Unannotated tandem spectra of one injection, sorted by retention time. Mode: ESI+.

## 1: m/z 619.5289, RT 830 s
{"mz": [267.228,281.248,619.529],
 "height": [15,47,100]}

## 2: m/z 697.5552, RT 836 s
{"mz": [695.470,695.573,697.555],
 "height": [5,23,100]}

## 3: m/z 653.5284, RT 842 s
{"mz": [651.460,651.548,651.983,653.531],
 "height": [5,13,5,100]}

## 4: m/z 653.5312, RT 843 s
{"mz": [651.475,651.554,651.955,651.989,653.533],
 "height": [5,12,4,4,100]}

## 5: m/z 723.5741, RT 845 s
{"mz": [723.570],
 "height": [100]}

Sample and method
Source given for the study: Homo sapiens
Acquired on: maXis
Health: no asthma
Material: child mattress dust
Data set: Mattress Dust
Tags: asthma
